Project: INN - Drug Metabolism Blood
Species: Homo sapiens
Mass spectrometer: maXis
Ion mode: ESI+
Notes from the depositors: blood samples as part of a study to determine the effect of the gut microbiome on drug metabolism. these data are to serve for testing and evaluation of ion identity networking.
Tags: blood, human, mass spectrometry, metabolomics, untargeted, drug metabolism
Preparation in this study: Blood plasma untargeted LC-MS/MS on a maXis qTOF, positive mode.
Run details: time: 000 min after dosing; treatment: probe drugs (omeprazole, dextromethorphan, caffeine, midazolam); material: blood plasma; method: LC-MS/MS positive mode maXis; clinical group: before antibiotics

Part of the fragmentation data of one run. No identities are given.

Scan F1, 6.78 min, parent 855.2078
m=221.079 i=68
m=285.011 i=88
m=297.088 i=138
m=342.769 i=74
m=355.072 i=184
m=356.073 i=189
m=357.064 i=73
m=371.100 i=474
m=372.101 i=174
m=373.100 i=227
m=385.904 i=80
m=431.096 i=82
m=445.118 i=165
m=446.133 i=95
m=715.209 i=73
m=811.006 i=71
m=816.203 i=77
m=855.207 i=1000

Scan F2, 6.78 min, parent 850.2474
m=184.070 i=119
m=266.997 i=231
m=281.052 i=131
m=297.080 i=134
m=299.058 i=395
m=322.978 i=122
m=341.021 i=228
m=355.068 i=734
m=356.072 i=191
m=357.067 i=290
m=359.026 i=226
m=371.103 i=1000
m=373.091 i=290
m=429.084 i=402
m=431.085 i=196
m=445.120 i=298
m=446.119 i=375
m=503.110 i=191

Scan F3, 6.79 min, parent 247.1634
m=80.947 i=221
m=124.086 i=1000
m=125.091 i=170
m=148.083 i=101
m=165.110 i=95
m=166.117 i=81
m=187.989 i=45
m=190.007 i=51
m=206.140 i=43
m=229.096 i=34
m=231.148 i=36
m=235.894 i=55
m=247.164 i=200

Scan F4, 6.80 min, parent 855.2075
m=224.069 i=64
m=239.097 i=69
m=248.884 i=80
m=285.010 i=69
m=295.105 i=64
m=297.219 i=66
m=299.055 i=83
m=300.053 i=78
m=355.072 i=75
m=357.062 i=120
m=371.104 i=197
m=373.102 i=184
m=445.116 i=64
m=446.117 i=68
m=447.126 i=75
m=448.125 i=90
m=728.017 i=76
m=855.207 i=1000

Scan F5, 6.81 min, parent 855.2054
m=198.860 i=77
m=285.007 i=155
m=299.118 i=87
m=341.017 i=152
m=355.066 i=178
m=358.071 i=82
m=371.104 i=162
m=373.095 i=148
m=374.098 i=84
m=416.028 i=108
m=445.126 i=178
m=457.803 i=129
m=472.910 i=87
m=559.397 i=80
m=696.824 i=98
m=828.913 i=77
m=852.961 i=82
m=855.211 i=1000

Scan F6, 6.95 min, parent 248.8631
m=80.947 i=189
m=107.962 i=56
m=120.952 i=96
m=124.086 i=1000
m=148.085 i=150
m=165.118 i=133
m=182.987 i=73
m=190.113 i=119
m=206.139 i=48
m=224.863 i=71
m=247.156 i=85
m=247.179 i=68

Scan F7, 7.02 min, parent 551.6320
m=80.948 i=151
m=90.976 i=263
m=175.049 i=105
m=182.872 i=98
m=200.861 i=95
m=209.048 i=196
m=216.927 i=165
m=217.079 i=105
m=233.911 i=165
m=284.818 i=95
m=298.351 i=98
m=343.108 i=91
m=377.026 i=102
m=387.249 i=126
m=406.259 i=119
m=417.225 i=126
m=509.286 i=98
m=551.632 i=1000

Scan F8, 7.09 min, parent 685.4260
m=181.945 i=94
m=193.042 i=103
m=207.031 i=86
m=216.920 i=250
m=221.105 i=103
m=248.109 i=100
m=262.264 i=125
m=311.842 i=89
m=343.003 i=103
m=351.830 i=106
m=358.737 i=92
m=401.096 i=83
m=429.081 i=156
m=430.086 i=192
m=431.081 i=92
m=556.040 i=94
m=670.045 i=89
m=685.435 i=1000

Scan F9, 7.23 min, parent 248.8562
m=80.948 i=252
m=83.060 i=88
m=107.964 i=109
m=124.086 i=1000
m=125.083 i=157
m=132.986 i=74
m=148.085 i=69
m=165.110 i=83
m=193.073 i=90
m=206.145 i=81
m=208.169 i=69
m=234.867 i=60
m=247.166 i=62
m=247.249 i=104

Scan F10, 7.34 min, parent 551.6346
m=82.944 i=111
m=130.987 i=145
m=140.069 i=137
m=140.971 i=120
m=162.908 i=107
m=174.997 i=115
m=249.071 i=107
m=258.227 i=150
m=296.328 i=111
m=298.346 i=355
m=299.353 i=282
m=303.865 i=124
m=320.802 i=111
m=464.304 i=137
m=486.681 i=162
m=548.678 i=192
m=549.166 i=111
m=551.640 i=1000

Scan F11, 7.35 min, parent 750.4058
m=90.978 i=149
m=137.135 i=94
m=216.919 i=163
m=219.098 i=79
m=335.274 i=96
m=359.010 i=94
m=416.764 i=115
m=473.169 i=94
m=474.991 i=106
m=694.360 i=84
m=695.336 i=142
m=695.380 i=91
m=709.308 i=99
m=709.379 i=1000
m=710.394 i=596
m=711.380 i=486
m=712.385 i=176
m=747.622 i=89

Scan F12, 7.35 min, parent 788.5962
m=80.949 i=39
m=124.999 i=76
m=184.073 i=1000
m=185.073 i=93
m=198.962 i=43
m=216.922 i=51
m=218.917 i=40
m=242.869 i=33
m=283.836 i=46
m=296.871 i=40
m=326.880 i=42
m=353.815 i=43
m=365.131 i=49
m=559.424 i=43
m=582.849 i=39
m=723.472 i=39
m=745.386 i=36
m=786.058 i=56

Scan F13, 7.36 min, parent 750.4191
m=245.104 i=100
m=331.147 i=110
m=346.134 i=89
m=367.345 i=89
m=443.985 i=81
m=488.186 i=168
m=587.035 i=76
m=619.451 i=76
m=622.941 i=100
m=632.471 i=92
m=693.347 i=228
m=694.483 i=76
m=706.779 i=84
m=709.383 i=1000
m=710.373 i=346
m=711.376 i=512
m=712.148 i=79
m=712.381 i=352

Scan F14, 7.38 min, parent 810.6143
m=125.003 i=33
m=146.981 i=108
m=184.074 i=1000
m=185.077 i=42
m=472.876 i=32
m=627.524 i=49
m=628.533 i=32
m=646.917 i=43
m=751.538 i=38
m=810.604 i=367

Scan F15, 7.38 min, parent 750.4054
m=184.908 i=80
m=226.958 i=78
m=236.991 i=83
m=249.850 i=87
m=271.080 i=94
m=330.823 i=89
m=416.198 i=78
m=471.148 i=143
m=519.254 i=96
m=580.891 i=83
m=660.626 i=87
m=679.330 i=85
m=693.361 i=150
m=695.335 i=83
m=709.381 i=1000
m=710.381 i=598
m=711.379 i=475
m=712.393 i=179

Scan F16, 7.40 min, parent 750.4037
m=184.071 i=108
m=184.886 i=82
m=306.315 i=67
m=316.051 i=66
m=374.002 i=56
m=388.211 i=59
m=519.264 i=56
m=521.243 i=82
m=631.422 i=66
m=653.313 i=159
m=678.353 i=56
m=693.358 i=310
m=695.352 i=69
m=709.382 i=1000
m=710.382 i=300
m=711.379 i=434
m=712.395 i=133
m=713.372 i=56

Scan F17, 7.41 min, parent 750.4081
m=128.956 i=66
m=184.082 i=77
m=185.073 i=61
m=216.923 i=90
m=255.053 i=77
m=273.075 i=72
m=301.026 i=66
m=354.895 i=98
m=441.298 i=68
m=487.165 i=76
m=693.358 i=193
m=695.352 i=180
m=696.348 i=99
m=709.385 i=1000
m=710.381 i=521
m=711.390 i=495
m=712.340 i=68
m=712.384 i=142

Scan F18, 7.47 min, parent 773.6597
m=90.978 i=53
m=124.984 i=88
m=184.074 i=1000
m=185.076 i=75
m=200.954 i=88
m=226.953 i=143
m=227.955 i=71
m=238.854 i=50
m=252.886 i=56
m=294.948 i=98
m=318.885 i=56
m=362.894 i=64
m=565.815 i=51
m=566.886 i=61
m=569.785 i=55
m=650.272 i=59
m=703.562 i=55
m=773.659 i=247

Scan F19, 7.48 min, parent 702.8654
m=158.963 i=505
m=195.104 i=116
m=200.962 i=116
m=220.932 i=109
m=224.886 i=251
m=226.889 i=109
m=226.952 i=1000
m=242.843 i=106
m=276.883 i=139
m=320.863 i=106
m=355.945 i=122
m=360.999 i=112
m=362.924 i=188
m=430.916 i=680
m=444.871 i=142
m=448.813 i=102
m=498.903 i=175
m=634.875 i=129

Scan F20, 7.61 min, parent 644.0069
m=150.937 i=92
m=208.881 i=95
m=274.808 i=95
m=280.265 i=95
m=288.936 i=90
m=374.815 i=113
m=381.826 i=104
m=415.458 i=92
m=417.070 i=84
m=515.681 i=84
m=563.153 i=116
m=567.037 i=124
m=572.515 i=118
m=572.670 i=87
m=583.160 i=113
m=583.324 i=87
m=601.217 i=92
m=644.008 i=1000

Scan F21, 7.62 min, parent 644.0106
m=246.848 i=89
m=246.870 i=81
m=318.784 i=75
m=325.899 i=70
m=335.836 i=59
m=358.702 i=100
m=407.769 i=59
m=431.701 i=64
m=445.879 i=97
m=451.750 i=78
m=464.726 i=109
m=464.813 i=153
m=493.735 i=109
m=538.009 i=81
m=552.005 i=106
m=558.167 i=75
m=607.678 i=64
m=644.007 i=1000
